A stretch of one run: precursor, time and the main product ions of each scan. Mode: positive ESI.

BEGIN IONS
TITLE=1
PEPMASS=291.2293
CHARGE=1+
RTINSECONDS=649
221.1511 100
291.2295 27
151.0729 9
207.1129 2
234.1235 2
END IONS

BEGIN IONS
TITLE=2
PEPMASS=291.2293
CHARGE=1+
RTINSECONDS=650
221.1921 100
221.8488 10
207.1916 3
235.1852 2
234.1826 2
169.2156 1
233.2431 1
123.1349 1
151.1658 1
231.2698 1
END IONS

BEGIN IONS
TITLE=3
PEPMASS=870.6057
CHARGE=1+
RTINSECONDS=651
685.7305 100
803.7174 31
862.0759 11
853.6041 11
852.7235 10
821.8560 10
773.6444 7
805.8584 7
839.0923 6
813.5890 5
811.4818 5
207.8755 5
835.0673 5
764.8655 4
END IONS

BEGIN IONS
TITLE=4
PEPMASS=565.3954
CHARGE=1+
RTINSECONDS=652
392.3988 100
547.6138 66
174.1923 25
556.9379 8
393.1213 8
546.6315 3
548.5778 3
174.8062 2
507.5835 2
END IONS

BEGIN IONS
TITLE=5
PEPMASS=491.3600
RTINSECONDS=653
392.2539 100
100.1121 53
308.1967 28
374.2434 23
END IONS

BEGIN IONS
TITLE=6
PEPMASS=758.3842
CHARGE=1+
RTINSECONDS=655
199.1689 100
201.1117 19
323.1387 18
129.0545 11
111.0440 11
133.0858 7
183.1014 6
132.0442 4
184.0730 4
99.0440 3
147.0649 3
155.0701 3
101.0598 3
401.2172 3
END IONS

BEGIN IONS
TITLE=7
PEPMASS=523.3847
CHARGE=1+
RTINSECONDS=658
132.1635 100
505.3329 73
465.4044 20
491.3363 15
393.3601 12
392.3885 11
506.4420 9
478.4348 9
463.4010 8
514.3911 6
394.3353 6
447.4150 6
460.4492 5
449.1984 5
END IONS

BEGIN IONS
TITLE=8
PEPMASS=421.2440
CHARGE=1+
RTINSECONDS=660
376.2592 100
291.1936 45
375.2510 19
235.1185 4
337.1859 3
253.1289 3
149.0599 2
320.1829 2
236.1261 2
140.1434 2
374.2337 2
95.0858 2
123.1164 1
341.2624 1
END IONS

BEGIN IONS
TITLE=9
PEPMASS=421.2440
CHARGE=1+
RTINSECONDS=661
319.2706 100
376.3571 18
337.2665 15
375.3568 8
403.3994 6
320.2324 5
404.3851 2
235.2788 1
377.3547 1
337.9689 1
END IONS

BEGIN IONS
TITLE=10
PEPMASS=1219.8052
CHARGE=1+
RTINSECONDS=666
753.6388 100
1202.0966 95
1161.6244 87
1148.2236 82
1163.4531 81
912.6716 81
843.4729 74
885.4491 66
768.3551 56
1183.9446 54
268.0802 50
1135.4679 50
937.8673 47
813.5187 43
END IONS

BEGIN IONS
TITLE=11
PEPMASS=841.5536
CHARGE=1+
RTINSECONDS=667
824.6738 100
450.2895 43
656.7587 40
841.5604 38
823.6943 36
809.6178 25
806.7216 12
759.7120 9
781.2546 9
743.7256 8
674.6694 8
655.9894 8
783.6381 7
782.2437 6
END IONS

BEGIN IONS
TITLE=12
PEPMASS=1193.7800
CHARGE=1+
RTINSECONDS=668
1156.0742 100
859.4647 60
917.6196 59
1175.6515 53
1172.5469 45
404.7620 42
1176.2537 40
1104.5865 39
585.2725 38
1062.8721 37
1156.7133 34
599.7955 34
803.8330 34
889.7797 33
END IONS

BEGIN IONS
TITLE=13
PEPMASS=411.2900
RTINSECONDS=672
393.4322 100
233.2145 14
379.2267 13
402.6793 13
392.4787 11
369.4091 9
271.2838 8
367.3670 8
199.1524 6
289.3460 5
239.3039 5
381.4371 4
299.2858 4
310.3283 4
END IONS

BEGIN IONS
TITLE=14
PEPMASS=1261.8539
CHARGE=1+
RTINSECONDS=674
1074.3696 100
648.3580 69
1244.1066 68
1164.0520 53
1069.0974 53
1176.9188 50
1229.5140 50
1201.2245 48
680.1802 43
1161.9365 41
800.3741 38
802.0148 38
1214.7385 38
1175.2415 36
END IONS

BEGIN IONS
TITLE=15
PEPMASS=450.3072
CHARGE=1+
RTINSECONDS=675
392.2541 100
308.1976 58
374.2425 47
256.1334 6
257.1390 6
438.8495 6
134.1477 5
91.9152 5
141.0578 5
END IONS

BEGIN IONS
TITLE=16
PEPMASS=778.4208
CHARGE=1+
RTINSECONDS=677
701.5372 100
501.4098 94
515.4189 46
315.2860 34
301.2180 29
761.6514 23
629.5002 6
643.6121 6
760.9103 5
769.8635 3
702.4901 3
593.5555 3
760.0062 2
689.6547 2
END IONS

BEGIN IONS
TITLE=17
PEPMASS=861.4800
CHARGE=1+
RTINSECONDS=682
843.7950 100
773.8594 84
774.8563 68
803.6486 50
829.7837 44
676.8708 42
801.4719 34
802.6991 32
731.7500 27
760.4899 27
711.4929 27
819.1865 26
825.5560 22
763.9513 21
END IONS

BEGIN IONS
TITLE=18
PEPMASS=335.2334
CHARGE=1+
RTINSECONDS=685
233.1505 100
149.0595 39
303.2288 26
123.0803 24
289.2157 11
317.2096 6
109.1012 6
221.1504 5
153.1274 5
137.0958 5
123.1168 5
95.0855 4
317.2471 4
121.1009 4
END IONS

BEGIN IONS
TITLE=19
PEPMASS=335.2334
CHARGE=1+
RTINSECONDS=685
233.2632 100
303.3615 79
123.0962 36
299.3551 28
318.7027 18
221.2499 14
234.1043 13
316.2134 12
219.2547 11
300.2018 9
237.2370 9
263.2528 8
235.1949 7
304.3078 7
END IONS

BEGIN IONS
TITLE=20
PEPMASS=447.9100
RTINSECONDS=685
353.1872 100
391.1428 59
354.1901 21
392.1463 12
165.0307 12
297.1246 11
241.0615 5
155.0100 3
335.0819 3
161.0725 3
END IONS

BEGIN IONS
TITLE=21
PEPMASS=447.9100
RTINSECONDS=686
391.2976 100
430.4985 73
353.3116 67
431.2360 42
429.4059 33
392.3912 28
354.2973 18
403.4122 13
387.3824 9
415.2442 8
432.1983 7
335.2702 7
384.4135 6
385.4236 6
END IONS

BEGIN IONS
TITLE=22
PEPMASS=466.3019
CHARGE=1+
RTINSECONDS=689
421.3312 100
422.3201 87
319.2805 28
320.2701 20
422.9728 4
337.2515 4
338.2762 3
376.3494 2
449.4631 1
375.3612 1
END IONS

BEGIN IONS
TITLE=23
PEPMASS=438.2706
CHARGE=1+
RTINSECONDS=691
393.2572 100
309.1999 60
375.2471 52
308.1967 27
392.2520 12
291.1919 7
96.0806 6
374.2420 6
98.9844 5
338.2312 5
90.8786 3
337.1869 3
137.0334 3
263.8827 3
END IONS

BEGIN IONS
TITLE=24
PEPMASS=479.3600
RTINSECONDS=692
392.2541 100
341.2656 87
367.2691 72
350.2431 30
374.2425 23
434.3003 22
308.1974 19
421.2246 12
213.1451 6
468.4039 6
366.2717 5
175.9174 5
422.4279 5
302.8425 4
END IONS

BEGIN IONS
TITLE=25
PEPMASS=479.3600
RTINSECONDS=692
392.3850 100
367.4005 21
421.3793 18
461.4158 9
341.4078 5
419.4096 3
433.7473 2
393.4411 2
391.4061 2
462.4762 2
443.3912 2
420.4795 1
374.4399 1
END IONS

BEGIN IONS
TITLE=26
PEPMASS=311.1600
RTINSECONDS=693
311.1642 100
283.1693 89
161.0961 26
149.0597 24
189.0909 23
282.1249 19
161.0596 8
283.1335 7
133.0648 7
293.1540 6
173.0960 5
149.0960 5
222.1205 5
135.0805 5
END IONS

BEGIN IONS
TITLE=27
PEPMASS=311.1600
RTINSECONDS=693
283.2745 100
293.3422 51
189.1384 19
255.2549 13
222.2214 7
223.2372 7
225.2536 6
265.2478 5
253.2939 4
279.3505 4
149.1110 4
283.9971 4
294.3289 3
123.1579 3
END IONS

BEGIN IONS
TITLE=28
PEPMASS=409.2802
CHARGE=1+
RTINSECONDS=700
373.4289 100
392.4728 83
349.3785 79
377.4476 72
365.4310 36
353.3904 34
350.3005 28
367.4248 27
307.3304 22
255.3179 20
325.3029 19
140.1709 18
311.3038 16
163.2016 15
END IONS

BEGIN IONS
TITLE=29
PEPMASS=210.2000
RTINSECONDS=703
138.1227 100
153.1623 20
128.1474 5
193.0972 4
192.2271 3
150.1252 1
END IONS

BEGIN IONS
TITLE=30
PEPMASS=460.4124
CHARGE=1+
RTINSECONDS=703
348.3960 100
321.3903 28
349.0598 8
140.1381 7
404.3558 4
443.3937 4
442.4529 3
415.4586 2
397.4208 2
424.3670 2
322.2765 1
379.4446 1
402.4546 1
209.2468 1
END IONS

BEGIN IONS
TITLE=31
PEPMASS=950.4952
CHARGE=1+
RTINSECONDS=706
687.5452 100
873.6891 96
487.4066 69
673.5085 62
501.3889 39
301.2487 38
815.6007 20
287.2286 16
801.5681 10
473.4142 9
933.7786 8
315.2695 5
615.5089 4
932.8214 3
END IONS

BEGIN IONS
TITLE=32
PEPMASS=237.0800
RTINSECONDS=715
195.0358 100
116.9680 73
134.9785 10
237.0831 6
219.1736 3
152.9890 3
219.1377 2
179.1434 2
121.1012 2
105.0699 1
181.1218 1
109.1011 1
209.0807 1
219.2109 1
END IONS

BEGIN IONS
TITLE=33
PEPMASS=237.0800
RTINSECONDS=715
195.0645 100
219.2545 55
179.1797 10
195.7808 10
177.1761 7
181.1417 6
191.1920 6
154.1173 4
163.1556 3
201.1503 3
123.1188 3
151.1656 3
135.0565 3
139.1729 3
END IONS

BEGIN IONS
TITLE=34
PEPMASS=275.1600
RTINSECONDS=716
257.2614 100
153.1203 43
107.1141 33
229.2539 22
233.2126 16
219.1690 11
215.2112 11
149.1358 8
205.0743 7
258.2201 6
89.0743 6
201.2157 5
187.1855 4
191.1527 4
END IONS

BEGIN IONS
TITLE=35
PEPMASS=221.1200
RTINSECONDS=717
221.1170 100
165.0545 22
179.1065 11
193.1221 4
175.1116 3
203.1066 3
137.0596 2
161.0960 2
118.9837 1
161.0305 1
99.0442 1
151.0754 1
203.1789 1
149.0597 1
END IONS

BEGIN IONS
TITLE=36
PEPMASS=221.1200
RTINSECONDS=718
165.1241 100
203.2151 57
179.1938 11
161.1684 9
163.2022 8
165.9022 7
138.1550 5
137.0557 4
151.1481 2
99.0486 2
176.1475 2
180.0732 2
193.9756 1
162.0191 1
END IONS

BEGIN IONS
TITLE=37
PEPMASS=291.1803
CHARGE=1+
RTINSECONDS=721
235.1031 100
273.3106 56
221.1971 25
179.0688 21
263.2497 14
169.1654 13
245.2715 9
193.1313 8
233.2971 7
259.2742 5
217.2223 4
272.3273 4
249.2120 3
274.2537 3
END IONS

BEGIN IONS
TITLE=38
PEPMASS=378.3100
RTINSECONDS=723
378.3095 100
266.1846 66
333.2532 34
140.1068 8
251.1610 4
224.1864 2
360.2881 1
138.1275 1
294.1849 1
END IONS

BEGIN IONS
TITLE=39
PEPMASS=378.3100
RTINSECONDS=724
266.2464 100
333.3758 87
360.3538 9
361.2952 4
267.0181 4
334.2914 2
315.3603 2
346.4286 2
251.3168 2
276.3076 1
362.1887 1
END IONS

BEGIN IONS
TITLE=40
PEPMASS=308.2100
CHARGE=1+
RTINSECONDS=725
207.1866 100
290.2934 58
291.3077 40
248.2563 27
250.2190 26
299.9327 25
224.2719 21
280.2354 18
225.1997 15
137.0072 13
197.2540 11
271.9319 11
196.1972 9
164.1246 9
END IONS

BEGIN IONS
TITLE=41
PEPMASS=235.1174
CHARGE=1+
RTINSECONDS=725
217.2499 100
179.1577 31
151.0928 27
177.1110 17
178.1885 12
175.2243 11
165.1962 11
135.1001 10
149.1212 8
193.1550 7
203.1914 6
147.1056 6
123.0936 6
167.0840 5
END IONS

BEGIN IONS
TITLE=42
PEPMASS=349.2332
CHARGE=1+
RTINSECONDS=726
331.3381 100
149.0712 17
291.3327 14
332.2984 11
303.2408 10
235.2220 6
307.3696 6
181.2063 6
233.2323 5
249.2873 5
209.2566 5
247.1841 5
223.2758 5
321.3376 4
END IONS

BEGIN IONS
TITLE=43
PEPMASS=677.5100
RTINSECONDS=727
140.1433 100
677.5062 59
474.3911 33
645.4796 18
538.3701 11
572.4631 7
556.4700 5
643.5010 5
564.3853 5
565.3823 4
516.4019 4
124.1119 4
630.5062 4
362.2660 4
END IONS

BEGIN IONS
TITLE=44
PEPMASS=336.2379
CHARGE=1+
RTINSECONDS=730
292.3139 100
291.2385 42
149.1202 23
301.3462 22
318.7625 13
215.2632 11
295.1371 9
261.3192 9
275.3276 8
235.8698 8
267.7189 5
305.3489 5
238.8462 5
125.0759 5
END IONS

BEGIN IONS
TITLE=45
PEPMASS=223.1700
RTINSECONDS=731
205.2101 100
166.1519 66
167.0992 54
165.1675 38
223.1717 22
153.1273 22
207.1195 18
181.1668 12
163.1277 11
139.0937 10
123.1551 8
147.1510 7
180.1823 6
206.0835 6
END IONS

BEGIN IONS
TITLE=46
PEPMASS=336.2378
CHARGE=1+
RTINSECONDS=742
291.2266 100
318.3556 96
304.3670 35
319.3960 26
235.2177 9
300.3298 7
289.8908 6
292.0577 5
179.1863 4
280.3114 3
234.2513 3
233.2546 3
295.2878 2
110.1165 2
END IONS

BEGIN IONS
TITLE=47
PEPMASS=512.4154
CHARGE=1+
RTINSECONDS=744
133.0858 100
109.0284 32
177.1118 21
137.0594 21
428.2538 15
117.0909 9
344.1965 9
376.2582 9
291.1933 5
97.1011 5
111.1167 3
99.1167 3
100.1122 2
375.2512 2
END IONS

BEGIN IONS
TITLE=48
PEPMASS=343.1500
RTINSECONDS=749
221.1068 100
149.0594 90
220.1044 88
287.0677 50
219.1008 41
221.0802 29
205.0853 20
325.2160 19
240.2307 16
150.0626 11
283.1105 10
325.1873 10
259.1323 9
227.0448 8
END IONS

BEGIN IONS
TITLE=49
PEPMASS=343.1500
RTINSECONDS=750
325.3205 100
221.1428 47
149.1116 39
287.0802 34
220.1801 31
240.2788 18
326.3615 17
297.2475 17
283.2840 16
269.2154 14
298.3356 14
219.1433 14
324.2981 11
243.1771 9
END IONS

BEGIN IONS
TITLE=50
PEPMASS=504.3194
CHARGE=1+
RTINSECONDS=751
486.5499 100
459.4474 84
487.4655 62
441.5193 49
468.5593 43
458.7707 26
469.5743 24
444.3555 23
446.4849 21
472.4251 20
282.2307 18
460.3525 14
445.2527 14
495.6975 13
END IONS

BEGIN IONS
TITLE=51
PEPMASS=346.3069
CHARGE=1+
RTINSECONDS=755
328.3670 100
329.3120 92
301.3140 29
311.3409 24
300.2977 16
318.3244 12
169.1582 10
276.3277 9
314.3593 9
183.1732 8
287.3141 8
286.3587 7
245.1342 7
244.3101 7
END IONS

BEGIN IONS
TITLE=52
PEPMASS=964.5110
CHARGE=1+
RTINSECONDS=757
687.5664 100
887.7139 98
501.4468 79
701.5853 73
301.2557 37
487.4208 37
315.3222 21
947.7301 20
815.5582 17
515.4275 14
829.6456 11
946.7830 9
287.3583 4
387.3823 4
END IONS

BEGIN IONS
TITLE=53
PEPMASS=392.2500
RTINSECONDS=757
374.3583 100
308.2852 24
307.2869 17
374.9897 8
290.2891 6
289.2855 5
306.3000 5
309.2350 2
END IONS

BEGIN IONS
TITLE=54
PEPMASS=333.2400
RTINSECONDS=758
315.3256 100
273.2987 18
255.1751 13
211.2698 10
297.3151 9
287.3055 9
263.2244 7
275.3200 7
245.2408 6
316.2861 6
149.0927 5
233.2836 5
195.2320 4
301.2508 3
END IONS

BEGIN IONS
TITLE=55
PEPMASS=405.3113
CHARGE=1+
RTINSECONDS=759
170.2045 100
387.4351 34
170.9616 16
349.2940 13
373.3552 8
388.3959 7
155.2038 4
377.4589 3
342.3756 3
138.1804 2
361.3599 2
363.4257 2
386.4181 2
389.4095 2
END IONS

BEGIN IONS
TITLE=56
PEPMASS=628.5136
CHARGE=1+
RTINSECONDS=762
516.5663 100
489.5356 26
583.5857 6
515.6067 4
474.5434 4
490.5020 3
570.6368 3
377.3521 3
140.1043 2
610.6856 2
611.5998 2
613.8040 1
END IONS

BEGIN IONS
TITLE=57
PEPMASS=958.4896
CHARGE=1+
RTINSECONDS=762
201.1118 100
323.1388 66
111.0441 49
129.0546 44
183.1013 40
401.2165 19
132.0442 17
101.0598 17
255.1583 14
147.0652 12
335.1386 11
329.1597 9
361.1190 6
269.0916 6
END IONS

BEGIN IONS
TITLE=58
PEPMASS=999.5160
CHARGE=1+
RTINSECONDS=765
941.7740 100
981.7609 53
869.8180 37
979.7273 28
914.4255 26
651.4707 26
665.6400 25
942.5911 25
851.4883 21
982.8220 20
716.4180 20
923.8478 20
991.0076 20
968.4115 18
END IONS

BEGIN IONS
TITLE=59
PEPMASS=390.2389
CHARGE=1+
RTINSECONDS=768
306.3173 100
307.2544 23
372.3769 6
362.3450 5
223.1985 4
373.3799 1
END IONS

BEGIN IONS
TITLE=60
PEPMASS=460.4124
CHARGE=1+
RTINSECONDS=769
348.4214 100
140.1311 9
349.3477 6
347.3876 6
443.4716 5
397.4375 4
442.4136 4
415.4162 3
403.7824 2
360.3258 2
425.5106 1
429.3790 1
383.4290 1
END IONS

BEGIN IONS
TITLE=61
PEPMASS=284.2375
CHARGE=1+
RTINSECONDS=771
266.3041 100
267.2691 88
256.2994 46
265.3246 18
154.1966 14
239.3037 10
252.2475 8
248.2629 7
186.2296 6
220.0728 6
141.1554 6
153.0962 5
202.2173 4
226.2427 4
END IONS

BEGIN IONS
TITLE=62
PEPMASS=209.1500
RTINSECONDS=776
191.2334 100
152.1989 20
149.1586 20
151.1405 18
192.1790 15
135.1333 9
153.1732 9
124.9818 8
109.1089 5
149.8715 4
180.7870 3
193.1970 2
125.9883 2
145.0635 1
END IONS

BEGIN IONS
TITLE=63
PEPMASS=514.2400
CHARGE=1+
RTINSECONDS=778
497.4971 100
496.5766 99
469.3341 19
495.8661 8
451.4940 6
505.6586 4
498.4393 3
456.1588 3
482.5151 3
393.3794 2
479.4245 2
433.5244 2
454.4282 2
229.1830 2
END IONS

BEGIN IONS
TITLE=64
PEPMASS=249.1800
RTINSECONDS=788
193.1220 100
178.0942 40
135.0804 24
177.0908 17
175.1116 17
151.0752 13
149.0959 13
230.1621 12
179.1067 10
109.1012 9
179.0980 9
231.1765 7
204.1463 5
149.0597 5
END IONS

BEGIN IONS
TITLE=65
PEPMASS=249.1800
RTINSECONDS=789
193.2392 100
231.2939 76
178.2040 19
179.1802 16
230.2808 14
175.1656 11
135.0849 10
203.2291 10
191.2409 9
149.1382 9
177.2130 9
161.2043 7
205.2092 6
232.1904 5
END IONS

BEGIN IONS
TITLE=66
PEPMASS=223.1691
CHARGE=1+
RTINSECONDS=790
205.2075 100
165.1866 20
139.1316 17
177.1745 16
167.1293 14
207.2483 8
163.1464 8
206.2397 4
140.1738 3
164.1926 3
191.2296 2
125.0874 2
178.1580 2
100.0933 1
END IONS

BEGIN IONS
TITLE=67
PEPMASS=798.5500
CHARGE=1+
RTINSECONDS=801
133.0860 100
277.2165 47
233.1900 39
278.2195 39
234.1933 30
134.0893 21
177.1119 20
121.0648 19
279.2226 18
147.0804 16
90.0632 14
165.0909 14
235.1966 10
148.0838 9
END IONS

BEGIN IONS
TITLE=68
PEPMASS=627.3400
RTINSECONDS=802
489.3191 100
184.1698 43
244.1548 30
515.3874 21
326.2317 18
385.2708 15
123.1168 13
202.1057 9
306.9038 9
95.9146 9
244.2525 8
161.9338 8
452.4204 7
END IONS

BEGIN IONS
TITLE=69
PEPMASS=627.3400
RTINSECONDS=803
489.5236 100
618.6138 67
609.5382 57
610.3481 38
515.5081 36
569.8140 36
526.8396 34
567.3734 30
487.5267 25
326.3582 23
488.5836 22
595.5815 20
527.5320 17
591.6103 15
END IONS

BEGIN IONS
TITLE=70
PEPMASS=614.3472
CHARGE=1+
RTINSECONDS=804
501.5174 100
595.6556 71
596.6073 51
502.5215 49
599.6680 31
597.5775 22
474.4985 17
357.1865 12
358.2077 11
359.2840 10
475.5542 9
606.1312 9
483.5173 7
551.6363 6
END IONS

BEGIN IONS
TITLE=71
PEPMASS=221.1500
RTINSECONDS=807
221.1533 100
151.0754 39
149.0961 26
165.0909 9
177.1273 8
147.0804 7
135.0804 6
179.1065 6
163.1117 4
203.1429 4
161.0961 4
165.0545 3
123.0442 3
193.1223 2
END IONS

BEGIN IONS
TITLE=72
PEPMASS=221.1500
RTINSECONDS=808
149.1628 100
151.1067 79
165.1778 49
177.2185 40
193.2014 17
137.1510 16
151.8574 11
138.0862 7
180.1778 5
121.0227 3
118.9448 3
133.0982 2
185.1137 2
139.0716 2
END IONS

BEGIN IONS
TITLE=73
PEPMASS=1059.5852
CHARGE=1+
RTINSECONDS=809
1042.9435 100
491.3171 77
1041.6542 68
919.8101 64
1024.7631 44
1001.7959 42
734.1608 40
939.5148 39
692.5414 38
657.7854 34
870.9113 29
765.9141 28
775.3054 28
473.3516 25
END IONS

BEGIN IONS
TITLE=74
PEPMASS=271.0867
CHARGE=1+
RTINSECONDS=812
128.0257 100
149.1447 81
213.1668 79
129.1008 72
127.0255 72
226.2503 60
205.0872 44
161.1326 37
64.9733 28
156.9329 26
END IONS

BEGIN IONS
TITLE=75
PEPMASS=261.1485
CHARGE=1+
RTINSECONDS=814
205.2329 100
149.1973 75
244.2697 62
191.2329 55
233.2612 46
201.2273 37
163.2125 29
187.1834 23
220.1135 21
121.1501 18
151.0221 17
204.2408 16
175.2145 13
145.1099 11
END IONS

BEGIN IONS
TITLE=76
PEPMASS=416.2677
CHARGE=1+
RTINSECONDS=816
371.4128 100
398.4627 82
353.3655 67
399.4031 51
397.4840 29
370.3730 21
381.4236 18
384.4504 16
357.3847 8
328.4048 7
314.3362 6
388.2870 6
319.3410 5
359.2615 5
END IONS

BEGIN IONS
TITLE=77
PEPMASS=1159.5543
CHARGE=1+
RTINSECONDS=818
1082.7726 100
1141.9758 80
591.4005 76
1080.5687 51
809.6195 51
1123.9807 46
1128.6700 43
1019.5443 38
301.9210 38
995.8898 37
658.4277 35
1022.7523 35
1077.5516 33
709.6226 32
END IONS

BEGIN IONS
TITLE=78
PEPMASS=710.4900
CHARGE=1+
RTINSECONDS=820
133.0858 100
278.2191 38
277.2157 37
233.1890 26
134.0891 26
234.1930 25
279.2225 21
177.1117 15
121.0649 14
90.0629 14
165.0903 13
131.0700 10
235.1974 10
166.0929 10
END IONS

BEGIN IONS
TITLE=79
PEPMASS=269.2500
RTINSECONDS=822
127.1583 100
123.1574 93
137.1472 54
191.2355 48
234.0523 31
177.1954 29
151.1925 21
95.1237 16
165.2007 12
252.1976 8
155.0866 7
209.2133 7
147.1281 7
119.1349 5
END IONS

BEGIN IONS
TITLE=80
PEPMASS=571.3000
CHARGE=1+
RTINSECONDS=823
135.0805 100
136.0839 52
286.1521 13
326.1834 13
107.0492 10
173.0961 9
285.1491 8
133.0649 8
174.0992 6
327.1864 6
325.1793 6
137.0867 6
287.1551 5
134.0682 4
END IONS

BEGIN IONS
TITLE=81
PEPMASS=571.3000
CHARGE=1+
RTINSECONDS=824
326.2485 100
286.2121 82
285.2142 73
325.2747 62
327.2420 61
135.0748 50
328.2436 45
266.1876 30
553.5244 30
136.0290 26
265.1860 24
287.2860 21
329.2400 17
458.3782 14
END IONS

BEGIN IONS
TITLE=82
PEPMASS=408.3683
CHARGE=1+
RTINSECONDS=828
133.0858 100
195.1224 39
390.2383 29
306.1818 22
363.3097 22
90.0630 19
171.1448 19
134.0890 19
177.1119 16
170.1416 14
324.1933 14
372.2284 12
239.1475 10
151.0957 10
END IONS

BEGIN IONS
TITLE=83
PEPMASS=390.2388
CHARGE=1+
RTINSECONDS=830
306.2940 100
307.2818 22
362.3971 5
223.2658 4
372.3993 2
END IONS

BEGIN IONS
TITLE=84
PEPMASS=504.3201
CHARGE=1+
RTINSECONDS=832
424.5158 100
486.5343 74
459.2089 26
402.3076 25
487.4857 25
376.2945 20
448.4734 16
252.3144 14
460.2047 13
416.2968 13
335.2236 13
228.0087 13
427.4825 12
482.4462 11
END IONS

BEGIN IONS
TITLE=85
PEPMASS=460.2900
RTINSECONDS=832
404.3663 100
415.5083 42
140.1348 28
424.7201 21
349.2939 18
322.3135 12
400.4604 12
360.4425 10
256.0485 9
441.8437 8
363.0407 8
452.7631 8
405.2682 8
395.4196 7
END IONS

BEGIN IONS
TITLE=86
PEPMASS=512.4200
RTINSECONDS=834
133.0858 100
177.1119 32
327.2012 19
495.3885 19
227.2003 18
257.2470 13
301.2732 7
117.0910 7
221.1379 6
239.1487 5
283.1746 5
97.1012 4
111.1169 4
169.1950 4
END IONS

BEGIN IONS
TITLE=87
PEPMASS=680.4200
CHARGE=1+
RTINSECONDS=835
671.6548 100
608.5210 12
663.6637 11
672.7245 7
662.5395 5
649.6561 4
627.4697 4
332.0524 3
645.6839 3
650.4745 2
353.2148 2
600.5363 2
252.7317 2
635.5198 2
END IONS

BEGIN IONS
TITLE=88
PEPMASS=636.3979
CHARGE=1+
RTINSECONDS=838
627.6766 100
619.6470 80
524.6742 33
618.6239 29
601.5693 12
625.2562 10
591.7273 9
604.5292 8
583.5950 8
564.7407 7
578.6749 7
560.6053 7
605.7003 6
507.6042 5
END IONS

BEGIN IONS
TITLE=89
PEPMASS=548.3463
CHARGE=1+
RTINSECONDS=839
503.5173 100
540.1387 74
530.6918 73
531.5475 70
488.5120 32
485.5446 27
490.5868 27
513.5598 25
495.5632 14
502.4143 14
406.9787 11
504.5483 11
434.4454 11
516.7031 9
END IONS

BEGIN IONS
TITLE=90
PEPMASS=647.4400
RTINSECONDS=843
535.4647 100
277.3093 67
603.5855 54
559.5532 51
321.3631 47
509.5804 38
629.6298 19
309.2918 18
265.2174 17
177.1528 16
353.3464 14
515.6201 13
279.2484 12
235.2260 11
END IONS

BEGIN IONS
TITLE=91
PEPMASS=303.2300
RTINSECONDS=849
233.2679 100
233.9676 13
275.3154 1
245.2908 1
END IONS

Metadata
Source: Homo sapiens
Mass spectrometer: LTQ Orbitrap Velos
Preparation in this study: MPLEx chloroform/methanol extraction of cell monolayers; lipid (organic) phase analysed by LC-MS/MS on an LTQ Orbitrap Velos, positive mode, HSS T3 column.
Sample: treatment: mock infection; time: 0 h; material: primary human airway epithelial cells; method: lipidomics LC-MS/MS positive mode, HSS T3 column, LTQ Orbitrap Velos
Project: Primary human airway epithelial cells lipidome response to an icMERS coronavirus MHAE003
